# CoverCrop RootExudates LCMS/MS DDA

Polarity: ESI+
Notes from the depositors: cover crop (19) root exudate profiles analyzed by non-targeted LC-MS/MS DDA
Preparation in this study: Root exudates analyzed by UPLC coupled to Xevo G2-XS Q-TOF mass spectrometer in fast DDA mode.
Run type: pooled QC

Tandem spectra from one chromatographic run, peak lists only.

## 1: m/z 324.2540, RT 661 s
Major (>25%):
100.038
Moderate (5-25%):
69.068 / 72.047 / 73.049 / 81.070 / 83.085 / 85.104 / 91.020 / 119.089 / 136.121 / 149.137 / 172.866 / 177.158 / 180.986 / 183.103 / 190.170 / 195.067 / 210.135 / 212.192 / 214.129 / 229.135 / 235.188 / 267.011 / 273.264 / 285.099 / 296.308 / 304.213 / 307.276

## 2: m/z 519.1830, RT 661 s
Major (>25%):
397.133
Moderate (5-25%):
269.157 / 274.129 / 438.158
Minor (<5%):
142.118 / 149.099 / 177.162 / 195.073 / 218.059 / 232.070 / 234.117 / 250.146 / 295.238 / 297.004 / 313.020 / 325.042 / 339.072 / 343.306 / 366.998 / 367.097 / 380.172 / 395.135 / 395.278 / 399.291 / 466.977 / 473.366 / 478.287 / 510.107

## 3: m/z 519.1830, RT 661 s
Major (>25%):
397.137
Moderate (5-25%):
121.109 / 177.095 / 232.073 / 395.111 / 403.232 / 438.166 / 487.319
Minor (<5%):
119.090 / 151.094 / 181.124 / 191.185 / 197.162 / 219.069 / 259.108 / 313.055 / 325.041 / 341.076 / 351.077 / 355.092 / 380.069 / 389.272 / 395.137 / 396.132 / 430.383 / 465.383 / 470.366 / 483.369

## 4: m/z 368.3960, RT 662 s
Major (>25%):
133.103 / 149.142 / 169.091 / 199.064 / 207.147 / 212.067 / 226.176 / 239.138 / 250.215 / 257.971 / 304.145 / 310.187 / 323.250 / 328.263 / 335.234

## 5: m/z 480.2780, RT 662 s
Major (>25%):
407.246 / 407.258 / 435.252 / 436.250
Moderate (5-25%):
109.109 / 120.074 / 156.955 / 157.062 / 206.042 / 249.183 / 257.257 / 319.164 / 339.164 / 352.235 / 377.024 / 399.209 / 403.331 / 408.266 / 435.273 / 436.233 / 436.262 / 439.245 / 439.317 / 462.325
Minor (<5%):
169.055 / 205.034 / 208.026 / 230.038

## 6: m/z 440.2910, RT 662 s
Major (>25%):
311.202 / 367.264 / 367.281 / 368.265
Moderate (5-25%):
139.114 / 255.138 / 311.189 / 312.198 / 329.210 / 368.284 / 381.120 / 384.248 / 399.226 / 401.146 / 440.288
Minor (<5%):
81.068 / 169.072 / 217.134 / 265.053 / 303.215 / 311.287 / 342.199 / 342.236 / 357.188 / 358.023 / 399.138 / 399.210 / 423.267

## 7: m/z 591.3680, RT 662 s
Major (>25%):
133.088 / 222.185 / 234.110 / 260.999 / 277.949 / 278.225 / 290.163 / 291.164 / 310.279 / 313.196 / 315.202 / 316.279 / 321.210 / 327.168 / 352.317 / 359.304 / 373.213 / 410.380 / 422.235 / 438.812 / 440.219 / 469.269 / 503.138 / 506.181 / 545.446 / 552.980 / 555.450 / 563.866

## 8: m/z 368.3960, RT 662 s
Major (>25%):
98.976 / 100.108 / 114.092 / 149.061 / 188.063 / 193.124 / 196.075 / 207.157 / 209.133 / 221.139 / 240.144 / 251.162 / 280.128 / 286.078 / 290.193 / 291.198 / 310.131 / 312.197 / 321.080 / 322.177 / 327.074 / 327.232 / 328.243

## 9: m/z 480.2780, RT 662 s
Major (>25%):
407.257 / 435.253
Moderate (5-25%):
131.090 / 158.067 / 169.048 / 240.927 / 334.254 / 355.294 / 368.144 / 408.255 / 408.268 / 436.249 / 436.269 / 439.192 / 446.301
Minor (<5%):
99.082 / 111.118 / 156.057 / 161.087 / 200.201 / 212.159 / 219.130 / 291.155 / 313.275 / 399.185 / 438.207 / 439.313 / 450.264

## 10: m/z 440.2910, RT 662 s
Major (>25%):
311.203 / 367.265
Moderate (5-25%):
255.137 / 312.204 / 368.267
Minor (<5%):
67.055 / 72.045 / 100.080 / 157.096 / 195.123 / 206.100 / 256.142 / 283.206 / 287.084 / 287.098 / 293.724 / 312.222 / 316.071 / 328.186 / 356.268 / 357.258 / 384.252 / 399.211 / 399.225 / 400.243 / 400.319 / 403.342 / 412.320

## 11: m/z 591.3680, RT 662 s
Major (>25%):
216.101 / 218.157 / 231.177 / 279.089 / 288.159 / 291.223 / 330.247 / 353.246 / 408.264 / 410.929 / 446.244 / 453.281 / 472.316 / 488.257 / 506.188 / 507.199 / 523.470 / 529.165 / 546.377 / 550.152
Moderate (5-25%):
101.059 / 110.052 / 308.156 / 394.216 / 406.116 / 419.249 / 546.227 / 550.405

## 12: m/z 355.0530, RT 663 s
Major (>25%):
67.052 / 73.049 / 83.086 / 91.052 / 119.087 / 122.095 / 134.077 / 147.121 / 172.990 / 176.065 / 188.143 / 201.080 / 229.133 / 240.032 / 241.175 / 250.981 / 254.869 / 257.086 / 263.073 / 266.995 / 267.008 / 268.000 / 280.067 / 300.239 / 315.177 / 315.243 / 338.274 / 339.212

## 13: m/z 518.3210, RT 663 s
Major (>25%):
59.054 / 117.089 / 192.013 / 244.101 / 245.231 / 274.153 / 331.206 / 383.308 / 397.139 / 427.276 / 438.174 / 477.304 / 477.347
Moderate (5-25%):
137.131 / 139.040 / 193.134 / 209.119 / 253.972 / 257.034 / 325.148 / 393.132 / 398.125 / 431.191 / 437.109 / 456.232 / 480.435 / 492.961 / 501.326

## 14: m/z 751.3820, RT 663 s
Major (>25%):
751.389
Minor (<5%):
423.900 / 650.393 / 676.420

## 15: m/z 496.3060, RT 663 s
Major (>25%):
81.076 / 115.076 / 117.096 / 132.028 / 149.099 / 158.110 / 175.135 / 190.047 / 212.896 / 256.981 / 282.184 / 287.991 / 300.992 / 302.105 / 309.238 / 337.218 / 338.270 / 397.279 / 413.218 / 416.218 / 433.439 / 448.221 / 454.151 / 455.313 / 456.189 / 461.296 / 469.335 / 469.972

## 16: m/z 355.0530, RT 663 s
Major (>25%):
93.064 / 97.102 / 99.080 / 107.074 / 109.100 / 111.115 / 124.046 / 128.967 / 133.105 / 161.119 / 165.887 / 169.012 / 169.108 / 184.121 / 191.064 / 193.205 / 210.885 / 221.150 / 223.164 / 242.287 / 254.878 / 255.872 / 267.007 / 268.018 / 269.074 / 282.051 / 337.215 / 337.237

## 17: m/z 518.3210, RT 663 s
Major (>25%):
107.075 / 148.926 / 153.078 / 181.033 / 181.095 / 199.119 / 244.124 / 247.064 / 258.230 / 308.037 / 310.948 / 331.253 / 379.326 / 397.140 / 410.223 / 419.217 / 438.166 / 460.785 / 474.324 / 500.355
Moderate (5-25%):
210.123 / 256.044 / 307.921 / 348.254 / 395.090 / 395.141 / 433.258

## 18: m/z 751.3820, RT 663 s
Major (>25%):
751.389
Minor (<5%):
207.075 / 629.126 / 635.942 / 705.326

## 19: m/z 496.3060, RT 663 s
Major (>25%):
120.069 / 122.068 / 133.085 / 143.076 / 147.003 / 159.126 / 166.123 / 177.121 / 198.137 / 213.100 / 236.248 / 241.034 / 247.060 / 249.103 / 282.190 / 293.231 / 329.132 / 362.252 / 363.232 / 392.891 / 418.081 / 432.975 / 449.777 / 454.195 / 457.255 / 467.065 / 486.897 / 487.896

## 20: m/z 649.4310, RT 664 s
Major (>25%):
173.097 / 176.076 / 248.116 / 257.224 / 279.091 / 317.137 / 345.224 / 348.245 / 460.787 / 470.290 / 488.192 / 551.270 / 556.289 / 607.716
Moderate (5-25%):
137.098 / 160.994 / 266.109 / 296.275 / 320.200 / 336.188 / 391.750 / 414.289 / 444.245 / 461.259 / 564.388 / 593.407 / 606.336 / 613.592

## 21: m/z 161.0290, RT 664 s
Major (>25%):
77.039 / 90.049 / 103.054 / 118.043
Moderate (5-25%):
63.023 / 63.027 / 75.027 / 77.046 / 78.043 / 79.056 / 89.038 / 91.050 / 93.029 / 103.048 / 103.061 / 104.058 / 105.069 / 117.074 / 119.041 / 120.084 / 128.061 / 128.067 / 132.080 / 133.070 / 146.093
Minor (<5%):
75.024 / 89.032 / 92.028

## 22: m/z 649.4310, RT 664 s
Major (>25%):
123.080 / 169.097 / 279.157 / 295.101 / 302.094 / 325.267 / 334.131 / 365.209 / 374.348 / 393.256 / 397.309 / 406.323 / 409.144 / 423.136 / 448.304 / 450.255 / 463.252 / 466.711 / 473.301 / 476.294 / 489.214 / 503.306 / 529.276 / 550.359 / 596.057 / 631.513 / 637.069 / 641.769

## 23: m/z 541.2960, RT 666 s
Major (>25%):
182.057 / 373.128
Moderate (5-25%):
89.059 / 99.089 / 110.040 / 120.079 / 124.044 / 168.038 / 209.087 / 223.088 / 253.860 / 264.239 / 265.147 / 265.162 / 314.294 / 350.231 / 350.248 / 374.134 / 380.159 / 398.203 / 414.300 / 416.202 / 416.223 / 417.298 / 456.166 / 500.312 / 501.339 / 518.656

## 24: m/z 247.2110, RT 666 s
Major (>25%):
93.070 / 107.086 / 121.103 / 124.088 / 135.119 / 207.041
Moderate (5-25%):
67.053 / 69.070 / 77.039 / 79.050 / 79.056 / 91.053 / 91.061 / 95.083 / 95.088 / 107.091 / 109.101 / 123.119 / 125.098 / 135.112 / 135.127 / 149.146 / 175.155 / 207.016 / 207.028
Minor (<5%):
82.074 / 108.093 / 121.112

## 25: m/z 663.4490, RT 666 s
Major (>25%):
125.002 / 167.196 / 217.985 / 251.111 / 251.149 / 252.203 / 311.882 / 312.952 / 341.197 / 357.144 / 381.167 / 452.393 / 491.333 / 491.359 / 509.354 / 539.049 / 539.194 / 543.381 / 548.448 / 559.391 / 565.288 / 596.269 / 616.922 / 618.443 / 622.062 / 622.338 / 623.097 / 646.374

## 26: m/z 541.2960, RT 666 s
Major (>25%):
209.076 / 223.091 / 373.130 / 416.228 / 501.361 / 541.293
Moderate (5-25%):
100.027 / 124.052 / 125.100 / 133.094 / 183.066 / 205.089 / 210.096 / 212.042 / 231.940 / 261.150 / 317.240 / 327.140 / 358.052 / 363.300 / 367.231 / 370.065 / 373.235 / 374.150 / 398.207 / 459.323 / 467.375 / 500.355

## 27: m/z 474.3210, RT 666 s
Major (>25%):
87.047 / 109.104 / 117.085 / 117.095 / 118.099 / 151.113 / 194.987 / 226.184 / 242.121 / 291.226 / 301.222 / 302.246 / 352.802 / 361.227 / 363.977 / 375.253 / 379.336 / 389.436 / 392.398 / 407.242 / 414.244 / 416.323 / 422.229 / 431.348 / 433.245 / 433.276 / 447.240 / 457.341

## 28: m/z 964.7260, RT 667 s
Major (>25%):
964.715
Moderate (5-25%):
117.094 / 175.134 / 231.165 / 233.180 / 465.333 / 582.452 / 806.305 / 947.694
Minor (<5%):
117.087 / 173.122 / 175.122 / 233.168 / 243.926 / 275.207 / 291.225 / 349.256 / 407.301 / 606.323 / 640.467 / 746.877 / 756.583 / 798.631 / 860.687 / 878.398 / 885.439 / 930.412 / 948.704

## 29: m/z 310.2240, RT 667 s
Major (>25%):
123.116 / 184.113 / 253.160 / 270.285 / 292.199
Moderate (5-25%):
95.084 / 116.110 / 123.048 / 138.066 / 151.154 / 158.996 / 159.079 / 180.020 / 186.127 / 191.972 / 198.139 / 208.163 / 209.114 / 210.257 / 211.135 / 223.103 / 224.149 / 225.110 / 248.144 / 252.129 / 266.190 / 268.302 / 308.240

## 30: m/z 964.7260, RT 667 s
Major (>25%):
964.713
Moderate (5-25%):
115.078 / 117.089 / 117.096 / 157.121 / 175.133 / 233.168 / 233.178 / 291.222 / 349.267 / 578.423 / 581.435
Minor (<5%):
59.049 / 115.069 / 267.151 / 298.070 / 400.202 / 403.180 / 466.240 / 501.705 / 590.347 / 653.373 / 721.369 / 747.346 / 853.010 / 947.377 / 947.689 / 947.746

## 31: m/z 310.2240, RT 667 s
Major (>25%):
152.156 / 270.272 / 270.282 / 292.201
Moderate (5-25%):
81.071 / 103.010 / 107.087 / 109.101 / 112.078 / 123.116 / 135.121 / 142.967 / 158.093 / 159.118 / 174.089 / 179.088 / 185.119 / 186.124 / 196.118 / 198.124 / 213.152 / 224.113 / 240.177 / 254.095 / 254.943 / 264.109 / 267.204 / 283.185

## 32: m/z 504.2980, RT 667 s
Major (>25%):
138.091 / 145.078 / 149.130 / 151.116 / 181.130 / 207.064 / 213.170 / 222.074 / 229.097 / 235.011 / 239.110 / 243.141 / 269.238 / 293.101 / 310.844 / 332.292 / 361.212 / 394.061 / 415.777 / 423.150 / 432.244 / 448.369 / 458.355 / 458.441 / 459.394 / 475.292 / 485.350 / 487.376

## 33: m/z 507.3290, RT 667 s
Major (>25%):
117.096 / 224.943 / 260.175 / 305.145 / 422.229 / 422.250
Moderate (5-25%):
96.077 / 97.095 / 165.095 / 208.211 / 260.164 / 268.304 / 320.207 / 342.033 / 393.314 / 403.115 / 407.241 / 410.424 / 419.140 / 445.362 / 466.222 / 467.156 / 467.239 / 467.272 / 467.321 / 471.328 / 484.775 / 507.329

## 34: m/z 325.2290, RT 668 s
Major (>25%):
79.055 / 95.088 / 103.026 / 121.103 / 135.113 / 137.127 / 151.150 / 155.034 / 163.146 / 163.154 / 177.078 / 178.169 / 179.135 / 200.212 / 201.131 / 201.200 / 202.861 / 212.148 / 244.166 / 249.264 / 250.177 / 267.001 / 267.197 / 267.994 / 270.059 / 275.279 / 285.098 / 285.114

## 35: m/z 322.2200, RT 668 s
Major (>25%):
95.087 / 107.093 / 135.091 / 240.245 / 278.154 / 281.059 / 282.282 / 304.208 / 304.222
Moderate (5-25%):
86.067 / 93.070 / 109.099 / 109.108 / 111.118 / 121.103 / 123.117 / 147.047 / 167.083 / 195.181 / 203.179 / 211.057 / 235.094 / 248.985 / 252.177 / 277.159 / 289.299 / 313.119 / 322.220

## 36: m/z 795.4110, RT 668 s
Major (>25%):
795.414
Minor (<5%):
145.119 / 151.109 / 298.282 / 321.276 / 331.176 / 371.919 / 409.201 / 430.992 / 441.473 / 447.288 / 473.297 / 515.208 / 553.352 / 560.343 / 591.140 / 598.512 / 605.326 / 625.041 / 630.476 / 650.106 / 654.487 / 658.369 / 706.758 / 708.912 / 739.068 / 752.438 / 781.298

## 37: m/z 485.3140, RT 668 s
Major (>25%):
59.051 / 81.034 / 117.092 / 173.141 / 177.059 / 211.135 / 215.134 / 221.084 / 230.155 / 239.239 / 303.204 / 304.198 / 305.104 / 329.184 / 346.275 / 363.171 / 363.191 / 365.188 / 385.174 / 386.182 / 401.145 / 403.180 / 430.057 / 439.207 / 441.355 / 443.336 / 445.256 / 467.240

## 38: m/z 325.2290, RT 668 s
Major (>25%):
69.070 / 81.069 / 97.099 / 98.963 / 109.099 / 123.116 / 137.134 / 148.090 / 149.127 / 185.132 / 198.151 / 199.134 / 200.199 / 201.195 / 201.202 / 266.990 / 267.001 / 268.012 / 284.288 / 285.096 / 285.115 / 285.160
Moderate (5-25%):
83.089 / 113.020 / 121.099 / 135.124 / 214.873 / 268.989

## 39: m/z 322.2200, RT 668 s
Major (>25%):
266.173 / 322.223
Moderate (5-25%):
92.054 / 104.968 / 135.118 / 137.135 / 148.078 / 149.131 / 169.101 / 177.057 / 184.111 / 204.060 / 217.199 / 218.161 / 219.171 / 223.140 / 233.073 / 234.155 / 246.226 / 247.241 / 248.139 / 252.146 / 265.109 / 281.156 / 281.190 / 282.231 / 304.196 / 306.224

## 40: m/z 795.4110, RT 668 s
Major (>25%):
795.417
Minor (<5%):
156.949 / 315.087 / 347.296 / 360.777 / 367.052 / 404.317 / 409.182 / 419.020 / 435.818 / 466.766 / 488.902 / 511.300 / 558.176 / 561.163 / 574.890 / 628.346 / 673.815 / 675.979 / 678.893 / 679.178 / 697.204 / 700.446 / 722.533 / 735.824 / 749.472 / 759.288 / 778.546

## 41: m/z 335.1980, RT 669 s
Major (>25%):
68.053 / 93.071 / 93.078 / 107.087 / 109.101 / 131.081 / 133.105 / 142.045 / 153.838 / 157.111 / 163.059 / 163.152 / 165.072 / 193.065 / 201.167 / 203.186 / 204.185 / 210.095 / 229.118 / 236.173 / 240.183 / 261.168 / 262.146 / 276.171 / 285.252 / 292.203 / 294.276 / 318.255

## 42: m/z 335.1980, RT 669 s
Major (>25%):
97.066 / 100.114 / 123.040 / 131.086 / 145.100 / 145.110 / 149.062 / 151.047 / 156.093 / 163.065 / 183.028 / 186.094 / 191.089 / 191.098 / 193.117 / 199.153 / 237.130 / 263.171 / 264.137 / 285.163 / 294.218 / 294.276 / 295.088 / 308.246 / 317.199 / 317.215 / 318.144 / 318.235

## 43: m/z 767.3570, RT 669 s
Major (>25%):
102.071 / 332.870 / 368.195 / 371.262 / 376.317 / 385.179 / 401.148 / 427.831 / 445.018 / 446.317 / 453.179 / 510.361 / 562.395 / 602.304 / 621.190 / 652.144 / 660.324 / 685.447 / 686.951 / 706.424 / 712.342 / 729.268 / 731.443 / 744.375 / 749.630 / 750.923 / 753.073 / 754.394

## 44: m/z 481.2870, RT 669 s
Major (>25%):
133.093 / 177.125 / 258.086 / 278.167 / 283.165 / 297.224 / 305.259 / 313.271 / 314.268 / 319.151 / 339.164 / 369.145 / 398.389 / 440.324 / 463.285
Moderate (5-25%):
169.049 / 170.046 / 175.131 / 229.153 / 233.178 / 313.283 / 314.287 / 322.100 / 354.126 / 440.257 / 441.102 / 441.311 / 441.361

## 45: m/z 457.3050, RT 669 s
Major (>25%):
89.067 / 95.092 / 107.092 / 117.958 / 123.072 / 147.118 / 152.068 / 205.147 / 231.095 / 271.250 / 276.062 / 295.112 / 299.168 / 343.228 / 357.147 / 367.226 / 370.301 / 377.274 / 394.236 / 394.324 / 399.225 / 412.363 / 416.255 / 417.220 / 417.246 / 417.263 / 417.300 / 439.337

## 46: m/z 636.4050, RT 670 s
Major (>25%):
495.400 / 495.420 / 496.409
Moderate (5-25%):
165.129 / 208.176 / 306.152 / 496.433 / 575.440 / 618.424 / 636.396
Minor (<5%):
70.060 / 85.068 / 95.083 / 203.049 / 254.249 / 256.190 / 257.188 / 267.179 / 288.140 / 381.194 / 427.319 / 452.729 / 530.187 / 542.334 / 586.302 / 597.316 / 601.310 / 619.531

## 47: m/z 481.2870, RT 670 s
Major (>25%):
169.049 / 227.108 / 313.269 / 313.282 / 436.384 / 446.415
Moderate (5-25%):
99.051 / 109.106 / 123.042 / 124.086 / 133.085 / 133.095 / 157.091 / 169.111 / 200.201 / 206.045 / 208.031 / 221.232 / 223.095 / 239.153 / 257.126 / 265.008 / 314.272 / 315.005 / 381.840 / 392.295 / 401.319 / 460.770

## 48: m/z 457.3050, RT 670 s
Major (>25%):
89.059 / 121.100 / 138.102 / 212.002 / 213.151 / 218.120 / 227.186 / 277.144 / 295.177 / 301.158 / 325.318 / 397.251 / 401.780 / 415.293 / 416.290 / 417.183 / 439.315 / 440.318
Moderate (5-25%):
161.092 / 227.129 / 275.114 / 306.049 / 316.258 / 317.010 / 365.252 / 403.314 / 417.250 / 417.303

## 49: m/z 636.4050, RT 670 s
Major (>25%):
495.407 / 496.404
Moderate (5-25%):
186.134 / 239.237 / 618.417
Minor (<5%):
85.070 / 147.120 / 208.172 / 212.168 / 221.190 / 226.185 / 233.155 / 306.145 / 315.288 / 344.726 / 362.172 / 383.358 / 425.183 / 449.302 / 454.315 / 457.229 / 497.064 / 520.304 / 539.838 / 544.306 / 546.004 / 583.886 / 619.407

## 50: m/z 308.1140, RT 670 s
Major (>25%):
165.095 / 203.085 / 204.088 / 230.101 / 231.106 / 279.194

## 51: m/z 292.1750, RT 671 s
Major (>25%):
56.970 / 91.060 / 117.077 / 121.102 / 151.074 / 207.111 / 209.118 / 209.136 / 221.124 / 222.126 / 222.137 / 223.037 / 235.140 / 236.131 / 236.143 / 237.095 / 249.150 / 250.161 / 263.161 / 263.179 / 264.088 / 264.174 / 275.185 / 276.098
Moderate (5-25%):
123.038 / 123.122 / 137.020 / 249.160
